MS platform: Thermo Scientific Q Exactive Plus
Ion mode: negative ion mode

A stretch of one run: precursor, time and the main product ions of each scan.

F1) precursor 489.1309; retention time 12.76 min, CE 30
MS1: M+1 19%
ProductMz,rel_int
489.130,100
478.288,14
471.177,13
343.095,21
339.804,14
261.819,15
236.992,14
139.897,11
68.058,12
63.095,14

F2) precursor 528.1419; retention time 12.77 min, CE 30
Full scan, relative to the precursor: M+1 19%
ProductMz,rel_int
376.053,9
189.197,7
178.976,8
96.960,46
95.074,9
84.009,79
66.893,8
61.988,100
56.982,8

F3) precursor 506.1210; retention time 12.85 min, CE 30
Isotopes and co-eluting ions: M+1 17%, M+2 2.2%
ProductMz,rel_int
461.364,5
61.988,100

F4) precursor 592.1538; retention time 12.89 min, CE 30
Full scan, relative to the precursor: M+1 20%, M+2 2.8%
ProductMz,rel_int
340.107,11
223.119,13
174.799,9
110.880,10
106.033,9
84.009,100
61.988,86

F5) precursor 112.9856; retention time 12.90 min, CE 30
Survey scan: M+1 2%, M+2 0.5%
ProductMz,rel_int
109.489,76
97.439,100
94.338,62
90.540,76
77.783,75
75.759,79
66.017,69
51.712,73

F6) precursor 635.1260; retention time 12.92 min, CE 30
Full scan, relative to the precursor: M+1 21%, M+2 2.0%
ProductMz,rel_int
635.126,100
615.119,12
555.101,10
535.101,10
515.087,14
495.082,21
475.075,24
455.071,14
435.064,27
415.056,25
395.048,24
375.046,26
371.068,9
355.038,28
335.034,12
331.056,17
311.048,10
67.898,36

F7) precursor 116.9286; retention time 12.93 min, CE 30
ProductMz,rel_int
114.370,14
112.089,16
104.465,14
97.442,52
97.436,26
89.888,13
67.836,44
67.832,100

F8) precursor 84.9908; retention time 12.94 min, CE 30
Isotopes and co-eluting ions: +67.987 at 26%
ProductMz,rel_int
78.685,73
70.624,100
58.491,80

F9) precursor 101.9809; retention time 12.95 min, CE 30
ProductMz,rel_int
97.441,61
97.436,27
80.086,26
74.849,31
68.217,100
68.213,52
63.252,27

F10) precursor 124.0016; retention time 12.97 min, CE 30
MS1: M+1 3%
ProductMz,rel_int
74.480,89
71.281,100

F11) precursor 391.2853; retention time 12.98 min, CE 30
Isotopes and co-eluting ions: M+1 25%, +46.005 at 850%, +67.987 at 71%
ProductMz,rel_int
391.285,100
373.275,1

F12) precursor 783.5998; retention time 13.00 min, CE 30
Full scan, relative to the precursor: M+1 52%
ProductMz,rel_int
783.600,10
409.295,6
392.288,11
391.285,100

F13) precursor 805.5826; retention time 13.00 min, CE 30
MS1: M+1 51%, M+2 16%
ProductMz,rel_int
805.582,100
413.267,4
409.296,4
392.288,8
391.285,52

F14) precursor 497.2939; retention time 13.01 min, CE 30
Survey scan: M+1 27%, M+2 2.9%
ProductMz,rel_int
497.293,100
96.960,99

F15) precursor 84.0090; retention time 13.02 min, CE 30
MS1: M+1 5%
ProductMz,rel_int
67.891,82
67.887,100
67.484,25
56.761,23

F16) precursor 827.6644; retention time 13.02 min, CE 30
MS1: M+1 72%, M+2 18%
ProductMz,rel_int
409.296,10
392.288,14
391.285,100

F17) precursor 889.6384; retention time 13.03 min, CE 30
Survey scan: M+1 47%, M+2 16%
ProductMz,rel_int
723.560,5
498.298,23
497.294,100
96.960,50
67.884,25
61.988,5

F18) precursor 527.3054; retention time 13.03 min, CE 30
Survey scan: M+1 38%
ProductMz,rel_int
527.306,100
463.215,2
460.278,4
459.273,35
391.286,15
229.018,19
165.056,1
149.061,9
112.985,9
96.960,2
84.009,3
80.965,3
79.957,22
51.032,2

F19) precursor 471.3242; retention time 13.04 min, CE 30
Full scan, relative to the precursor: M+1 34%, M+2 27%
ProductMz,rel_int
471.327,100
383.079,32
305.150,27
198.805,29
164.102,26
152.994,29
85.067,25
81.884,25

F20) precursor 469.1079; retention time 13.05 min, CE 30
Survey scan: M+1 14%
ProductMz,rel_int
373.099,18
309.803,18
241.218,47
156.096,15
68.017,100

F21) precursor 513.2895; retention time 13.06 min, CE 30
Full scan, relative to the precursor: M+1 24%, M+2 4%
ProductMz,rel_int
513.286,100
463.212,6
262.847,3
241.218,2
216.003,3
215.002,28
209.155,3
174.210,2
151.040,4
135.045,9
79.957,20
57.034,6

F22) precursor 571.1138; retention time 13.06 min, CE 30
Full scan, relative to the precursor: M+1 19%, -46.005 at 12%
ProductMz,rel_int
571.114,100
471.084,31
469.107,26
431.073,27
411.064,44
371.049,26
311.034,25
191.830,24
152.996,27
79.957,22
61.988,78

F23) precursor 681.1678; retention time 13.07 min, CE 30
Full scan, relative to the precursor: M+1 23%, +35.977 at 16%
ProductMz,rel_int
681.165,100
658.207,23
658.057,26
555.136,39
535.311,55
495.116,32
475.115,39
400.963,22
190.848,22
109.007,21

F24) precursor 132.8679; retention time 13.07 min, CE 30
ProductMz,rel_int
97.439,84
67.836,48
67.832,100
52.849,17

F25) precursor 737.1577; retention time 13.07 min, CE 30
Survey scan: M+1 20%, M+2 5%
ProductMz,rel_int
737.157,100
717.160,23
632.770,17
497.087,22
279.233,17
161.064,16
147.132,17
128.923,17
62.972,16

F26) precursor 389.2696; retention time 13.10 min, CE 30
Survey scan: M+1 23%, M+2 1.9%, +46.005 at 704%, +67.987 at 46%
ProductMz,rel_int
389.375,1
389.270,100
389.186,1
389.165,1

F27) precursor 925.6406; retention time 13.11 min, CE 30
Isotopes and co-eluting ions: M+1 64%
ProductMz,rel_int
536.314,21
535.310,100

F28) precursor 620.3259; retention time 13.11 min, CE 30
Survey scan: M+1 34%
ProductMz,rel_int
536.312,14
535.310,100

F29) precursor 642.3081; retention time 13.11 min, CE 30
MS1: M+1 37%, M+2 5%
ProductMz,rel_int
642.308,5
558.294,12
557.292,100
535.309,7
61.924,5

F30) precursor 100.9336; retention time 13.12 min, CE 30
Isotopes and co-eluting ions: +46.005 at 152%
ProductMz,rel_int
97.438,35
87.307,17
68.025,100
57.355,18
